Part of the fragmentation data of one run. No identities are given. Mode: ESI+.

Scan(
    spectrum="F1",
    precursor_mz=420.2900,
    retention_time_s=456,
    msms={
    201.112: 101,
    202.115: 77,
    203.117: 79,
    374.243: 180,
    375.246: 1000,
    403.221: 107
}
)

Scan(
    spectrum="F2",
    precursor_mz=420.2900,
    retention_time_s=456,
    msms={
    318.367: 53,
    374.382: 268,
    375.393: 604,
    402.400: 189,
    403.330: 1000,
    403.956: 54
}
)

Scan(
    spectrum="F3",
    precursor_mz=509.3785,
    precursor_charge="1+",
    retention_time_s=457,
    msms={
    102.128: 1000,
    140.143: 44,
    142.123: 45,
    156.138: 47,
    160.133: 41,
    308.195: 59,
    397.254: 51,
    409.235: 79
}
)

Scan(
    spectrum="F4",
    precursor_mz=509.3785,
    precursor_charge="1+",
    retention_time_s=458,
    msms={
    174.165: 101,
    397.442: 141,
    408.427: 346,
    415.367: 111,
    433.414: 1000,
    449.507: 192,
    451.407: 611,
    464.442: 107,
    477.579: 123,
    491.509: 385
}
)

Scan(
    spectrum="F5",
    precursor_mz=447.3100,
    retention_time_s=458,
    msms={
    344.303: 493,
    345.327: 486,
    387.343: 249,
    389.397: 323,
    401.280: 817,
    402.340: 1000,
    415.351: 249,
    429.375: 976,
    430.299: 297,
    431.246: 972
}
)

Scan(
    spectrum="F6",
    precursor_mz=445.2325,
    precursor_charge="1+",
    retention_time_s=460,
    msms={
    185.229: 92,
    253.297: 72,
    311.326: 88,
    371.247: 81,
    409.480: 46,
    413.432: 66,
    426.521: 50,
    427.396: 284,
    428.482: 165,
    429.312: 1000
}
)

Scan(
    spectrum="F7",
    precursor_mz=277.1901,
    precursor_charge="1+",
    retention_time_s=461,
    msms={
    149.073: 1000,
    149.816: 171,
    155.198: 312,
    175.214: 153,
    203.121: 500,
    205.187: 413,
    219.217: 613,
    231.208: 442,
    233.265: 202,
    260.280: 263
}
)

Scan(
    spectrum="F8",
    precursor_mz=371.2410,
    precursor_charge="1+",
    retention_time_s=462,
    msms={
    181.222: 164,
    195.213: 63,
    297.363: 320,
    311.387: 453,
    312.292: 79,
    329.268: 76,
    339.385: 181,
    353.434: 1000,
    354.403: 182,
    355.253: 737
}
)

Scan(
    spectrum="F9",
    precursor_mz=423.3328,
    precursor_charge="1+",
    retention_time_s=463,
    msms={
    277.190: 1000
}
)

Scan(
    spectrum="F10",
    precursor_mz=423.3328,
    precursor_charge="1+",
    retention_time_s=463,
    msms={
    321.294: 48,
    350.401: 115,
    378.317: 1000,
    379.121: 66,
    391.310: 54,
    405.419: 220
}
)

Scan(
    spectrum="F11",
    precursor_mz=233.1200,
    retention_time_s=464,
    msms={
    135.080: 47,
    149.059: 267,
    159.080: 58,
    177.091: 42,
    187.111: 185,
    191.106: 37,
    205.122: 179,
    215.106: 293,
    215.143: 52,
    233.117: 1000
}
)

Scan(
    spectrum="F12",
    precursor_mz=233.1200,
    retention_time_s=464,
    msms={
    135.175: 74,
    163.038: 92,
    175.136: 241,
    191.185: 162,
    205.147: 438,
    206.065: 45,
    215.217: 1000,
    216.017: 98
}
)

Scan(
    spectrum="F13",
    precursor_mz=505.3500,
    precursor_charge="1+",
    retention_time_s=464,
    msms={
    393.438: 237,
    406.398: 109,
    411.373: 677,
    429.329: 357,
    445.408: 164,
    447.429: 318,
    470.363: 1000,
    473.526: 118,
    487.426: 434,
    488.510: 235
}
)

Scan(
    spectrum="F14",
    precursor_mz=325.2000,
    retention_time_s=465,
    msms={
    251.266: 134,
    267.269: 172,
    269.281: 161,
    279.328: 103,
    282.280: 182,
    283.254: 393,
    289.215: 127,
    293.278: 212,
    306.349: 137,
    307.330: 1000
}
)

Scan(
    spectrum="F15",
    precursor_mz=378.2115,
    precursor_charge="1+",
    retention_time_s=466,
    msms={
    99.109: 104,
    113.111: 78,
    115.096: 67,
    123.161: 156,
    141.179: 78,
    277.342: 682,
    315.348: 137,
    342.375: 80,
    360.438: 1000,
    361.341: 310
}
)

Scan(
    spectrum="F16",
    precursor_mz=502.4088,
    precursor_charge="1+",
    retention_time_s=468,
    msms={
    116.159: 86,
    140.154: 831,
    140.869: 94,
    389.475: 1000,
    430.500: 84,
    439.515: 102,
    470.522: 85,
    484.497: 297,
    485.505: 163,
    487.535: 125
}
)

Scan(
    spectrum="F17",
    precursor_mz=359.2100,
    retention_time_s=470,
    msms={
    251.313: 122,
    275.278: 331,
    277.236: 192,
    299.243: 133,
    303.326: 217,
    313.308: 306,
    314.386: 193,
    323.365: 113,
    341.353: 1000,
    342.414: 204
}
)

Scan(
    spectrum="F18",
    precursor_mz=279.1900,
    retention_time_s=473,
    msms={
    123.092: 89,
    149.066: 150,
    203.190: 74,
    205.206: 254,
    219.228: 140,
    221.187: 261,
    233.253: 132,
    237.204: 68,
    243.234: 190,
    261.268: 1000
}
)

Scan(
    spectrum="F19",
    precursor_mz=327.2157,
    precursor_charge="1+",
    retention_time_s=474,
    msms={
    165.114: 83,
    251.114: 255,
    252.174: 376,
    265.291: 535,
    270.293: 192,
    272.328: 76,
    282.273: 137,
    300.232: 78,
    310.346: 1000,
    311.290: 816
}
)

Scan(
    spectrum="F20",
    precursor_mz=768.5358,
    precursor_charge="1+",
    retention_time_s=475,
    msms={
    220.958: 223,
    376.433: 462,
    393.380: 1000,
    465.416: 341,
    494.280: 299,
    687.802: 435,
    692.863: 359,
    710.601: 551,
    750.882: 639,
    751.760: 781
}
)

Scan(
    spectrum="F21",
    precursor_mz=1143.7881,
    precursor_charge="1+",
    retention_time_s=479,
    msms={
    345.264: 342,
    459.379: 509,
    651.938: 699,
    680.531: 333,
    817.283: 460,
    870.129: 266,
    1024.401: 462,
    1088.489: 435,
    1100.673: 474,
    1135.516: 1000
}
)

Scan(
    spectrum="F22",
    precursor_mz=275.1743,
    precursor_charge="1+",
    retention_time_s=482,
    msms={
    137.166: 52,
    149.139: 40,
    153.182: 54,
    218.242: 151,
    219.200: 1000,
    229.254: 55,
    233.290: 65,
    247.248: 86
}
)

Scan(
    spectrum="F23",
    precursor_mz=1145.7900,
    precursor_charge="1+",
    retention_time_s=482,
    msms={
    316.339: 249,
    352.057: 266,
    450.853: 326,
    479.874: 223,
    821.425: 231,
    903.599: 273,
    965.393: 515,
    978.197: 219,
    1128.353: 559,
    1131.506: 1000
}
)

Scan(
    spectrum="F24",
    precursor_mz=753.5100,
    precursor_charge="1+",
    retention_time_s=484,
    msms={
    376.436: 551,
    377.445: 1000
}
)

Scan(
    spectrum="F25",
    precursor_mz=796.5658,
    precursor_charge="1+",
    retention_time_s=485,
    msms={
    317.361: 349,
    387.230: 463,
    399.376: 608,
    462.443: 464,
    502.587: 464,
    541.624: 377,
    728.990: 333,
    736.818: 778,
    764.862: 509,
    778.912: 1000
}
)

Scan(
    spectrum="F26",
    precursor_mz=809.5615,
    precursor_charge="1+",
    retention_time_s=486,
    msms={
    204.244: 59,
    362.286: 75,
    416.381: 320,
    432.384: 73,
    434.341: 1000,
    507.249: 56,
    649.617: 69,
    791.921: 169,
    792.945: 66,
    794.786: 57
}
)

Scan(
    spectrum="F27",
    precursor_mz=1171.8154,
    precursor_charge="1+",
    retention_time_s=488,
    msms={
    446.249: 456,
    463.395: 273,
    586.423: 370,
    679.120: 319,
    736.248: 275,
    969.591: 281,
    1034.907: 910,
    1116.885: 398,
    1149.329: 481,
    1155.008: 1000
}
)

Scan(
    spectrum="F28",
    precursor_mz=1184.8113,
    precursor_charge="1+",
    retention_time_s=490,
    msms={
    554.052: 543,
    589.781: 427,
    617.810: 584,
    748.143: 415,
    887.405: 454,
    892.255: 1000,
    895.531: 448,
    932.396: 718,
    998.283: 417,
    1098.009: 598
}
)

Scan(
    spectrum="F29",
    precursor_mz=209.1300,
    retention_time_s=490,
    msms={
    107.055: 70,
    123.135: 89,
    125.163: 152,
    126.146: 688,
    127.131: 57,
    149.097: 44,
    191.214: 1000
}
)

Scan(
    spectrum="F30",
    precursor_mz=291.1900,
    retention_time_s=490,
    msms={
    125.139: 274,
    149.195: 616,
    169.065: 542,
    179.131: 224,
    209.248: 1000,
    233.293: 352,
    235.271: 429,
    245.258: 568,
    255.278: 641,
    272.715: 477
}
)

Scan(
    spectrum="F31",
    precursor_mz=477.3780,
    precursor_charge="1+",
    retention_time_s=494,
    msms={
    364.437: 66,
    376.437: 1000,
    377.452: 915,
    378.449: 277,
    460.514: 64
}
)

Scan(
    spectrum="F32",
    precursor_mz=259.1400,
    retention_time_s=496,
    msms={
    137.155: 95,
    203.184: 308,
    217.226: 1000,
    218.057: 72,
    231.269: 87,
    241.303: 158
}
)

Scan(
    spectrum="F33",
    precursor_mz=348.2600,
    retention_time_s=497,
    msms={
    189.103: 47,
    264.234: 1000,
    265.226: 170,
    292.322: 616,
    303.337: 52,
    311.004: 42,
    320.399: 64
}
)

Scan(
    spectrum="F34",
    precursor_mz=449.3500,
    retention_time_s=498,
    msms={
    376.259: 1000,
    377.261: 169,
    404.290: 129,
    449.348: 313
}
)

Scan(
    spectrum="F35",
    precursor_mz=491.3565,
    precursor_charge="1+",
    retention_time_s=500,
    msms={
    116.118: 258,
    376.454: 1000,
    377.330: 54,
    433.514: 123
}
)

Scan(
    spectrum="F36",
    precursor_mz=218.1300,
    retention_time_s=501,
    msms={
    134.103: 78,
    191.145: 1000,
    191.883: 149,
    209.240: 51
}
)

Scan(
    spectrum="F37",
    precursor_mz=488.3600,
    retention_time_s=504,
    msms={
    113.113: 982,
    362.246: 119,
    374.278: 121,
    376.409: 1000,
    377.272: 90,
    425.464: 54,
    453.384: 59,
    470.432: 615,
    471.506: 117
}
)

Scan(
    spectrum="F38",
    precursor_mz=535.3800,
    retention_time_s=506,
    msms={
    142.122: 1000,
    160.133: 567,
    376.259: 140
}
)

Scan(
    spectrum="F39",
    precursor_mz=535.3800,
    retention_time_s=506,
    msms={
    376.444: 764,
    377.115: 92,
    517.563: 1000,
    518.230: 65
}
)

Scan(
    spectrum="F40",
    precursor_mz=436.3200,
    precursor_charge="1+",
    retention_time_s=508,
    msms={
    376.446: 180,
    377.419: 1000,
    378.403: 129,
    418.468: 105,
    419.364: 176
}
)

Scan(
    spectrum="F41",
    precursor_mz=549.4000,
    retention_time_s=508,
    msms={
    98.096: 67,
    156.138: 1000,
    174.148: 848,
    376.259: 124
}
)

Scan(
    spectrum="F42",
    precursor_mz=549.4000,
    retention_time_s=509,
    msms={
    156.187: 121,
    174.167: 213,
    376.370: 572,
    531.537: 1000
}
)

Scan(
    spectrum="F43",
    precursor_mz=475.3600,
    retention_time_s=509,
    msms={
    100.112: 658,
    376.259: 1000,
    475.362: 181
}
)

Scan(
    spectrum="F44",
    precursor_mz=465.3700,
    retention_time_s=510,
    msms={
    376.456: 877,
    377.428: 1000,
    378.429: 628,
    395.468: 55,
    433.315: 51,
    447.550: 134
}
)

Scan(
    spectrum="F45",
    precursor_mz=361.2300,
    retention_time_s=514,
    msms={
    303.305: 395,
    304.307: 1000,
    305.267: 198
}
)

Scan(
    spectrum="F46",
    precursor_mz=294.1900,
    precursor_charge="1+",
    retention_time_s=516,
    msms={
    209.169: 542,
    210.160: 1000,
    211.154: 176,
    275.335: 152,
    276.315: 400
}
)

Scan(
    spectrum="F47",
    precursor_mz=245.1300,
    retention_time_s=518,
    msms={
    149.120: 378,
    162.096: 177,
    173.137: 187,
    175.226: 245,
    187.204: 620,
    189.114: 557,
    201.242: 341,
    203.159: 426,
    217.232: 1000,
    227.182: 778
}
)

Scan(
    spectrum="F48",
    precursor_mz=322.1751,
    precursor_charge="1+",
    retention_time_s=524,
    msms={
    235.275: 87,
    237.296: 79,
    238.276: 235,
    239.262: 70,
    248.171: 180,
    261.314: 70,
    263.242: 92,
    304.315: 1000,
    305.366: 205,
    307.167: 76
}
)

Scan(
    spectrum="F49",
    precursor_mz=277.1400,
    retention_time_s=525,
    msms={
    123.129: 50,
    149.193: 69,
    177.096: 50,
    259.227: 1000,
    259.870: 136
}
)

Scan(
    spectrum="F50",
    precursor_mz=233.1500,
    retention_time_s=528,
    msms={
    111.142: 75,
    135.126: 1000,
    135.883: 63,
    149.180: 837,
    161.150: 143,
    173.216: 103,
    187.198: 189,
    189.188: 95,
    205.244: 381
}
)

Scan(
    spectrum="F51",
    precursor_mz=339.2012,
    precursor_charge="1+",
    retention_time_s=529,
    msms={
    149.155: 97,
    207.257: 64,
    217.251: 123,
    275.337: 52,
    279.308: 142,
    283.211: 518,
    283.847: 72,
    294.303: 79,
    297.327: 53,
    322.349: 1000
}
)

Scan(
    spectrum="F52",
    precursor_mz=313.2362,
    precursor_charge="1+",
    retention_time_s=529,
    msms={
    143.064: 346,
    171.158: 958,
    173.187: 122,
    183.107: 181,
    191.225: 1000,
    195.176: 124,
    200.159: 169,
    255.319: 383,
    265.301: 136,
    283.338: 837
}
)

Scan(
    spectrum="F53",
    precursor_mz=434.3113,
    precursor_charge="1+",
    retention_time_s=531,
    msms={
    332.343: 151,
    334.811: 554,
    371.357: 132,
    376.393: 1000,
    377.208: 203,
    384.962: 131,
    389.395: 132,
    402.396: 118,
    416.331: 959,
    417.390: 286
}
)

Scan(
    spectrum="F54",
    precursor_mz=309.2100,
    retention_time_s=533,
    msms={
    195.221: 1000,
    195.951: 54,
    207.166: 49,
    237.207: 107,
    253.315: 47
}
)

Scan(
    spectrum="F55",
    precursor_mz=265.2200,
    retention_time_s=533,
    msms={
    123.160: 286,
    125.138: 87,
    127.162: 156,
    149.126: 76,
    179.223: 492,
    189.226: 234,
    207.249: 119,
    209.244: 80,
    247.231: 1000,
    247.869: 148
}
)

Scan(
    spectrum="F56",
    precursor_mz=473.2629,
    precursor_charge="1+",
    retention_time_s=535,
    msms={
    370.329: 105,
    371.357: 92,
    374.401: 1000,
    413.321: 111,
    417.396: 174,
    428.446: 91,
    441.428: 171,
    454.455: 205,
    455.410: 660,
    456.409: 111
}
)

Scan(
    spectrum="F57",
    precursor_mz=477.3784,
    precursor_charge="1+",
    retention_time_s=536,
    msms={
    209.197: 1000,
    337.393: 135,
    364.451: 268,
    376.440: 970,
    377.448: 718,
    419.499: 89,
    432.476: 217,
    445.448: 81,
    458.653: 161,
    460.546: 141
}
)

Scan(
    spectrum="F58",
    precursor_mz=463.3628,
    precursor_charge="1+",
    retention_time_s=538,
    msms={
    376.409: 1000,
    377.090: 87,
    405.460: 42,
    417.433: 69,
    418.422: 193,
    445.478: 125,
    446.340: 142
}
)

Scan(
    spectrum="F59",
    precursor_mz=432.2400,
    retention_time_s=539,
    msms={
    267.242: 58,
    344.300: 46,
    369.424: 244,
    374.413: 300,
    387.356: 171,
    397.346: 47,
    400.472: 107,
    414.434: 644,
    415.403: 1000
}
)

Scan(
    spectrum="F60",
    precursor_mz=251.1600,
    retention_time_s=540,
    msms={
    123.151: 476,
    129.136: 107,
    149.148: 236,
    181.186: 284,
    191.245: 112,
    195.232: 138,
    209.264: 83,
    215.246: 143,
    233.255: 1000,
    233.956: 117
}
)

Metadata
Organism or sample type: Homo sapiens
Mass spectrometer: LTQ Orbitrap Velos
Method: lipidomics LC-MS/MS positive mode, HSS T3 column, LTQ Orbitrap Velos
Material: primary human airway epithelial cells
Time: 0 h
Treatment: mock infection
Title: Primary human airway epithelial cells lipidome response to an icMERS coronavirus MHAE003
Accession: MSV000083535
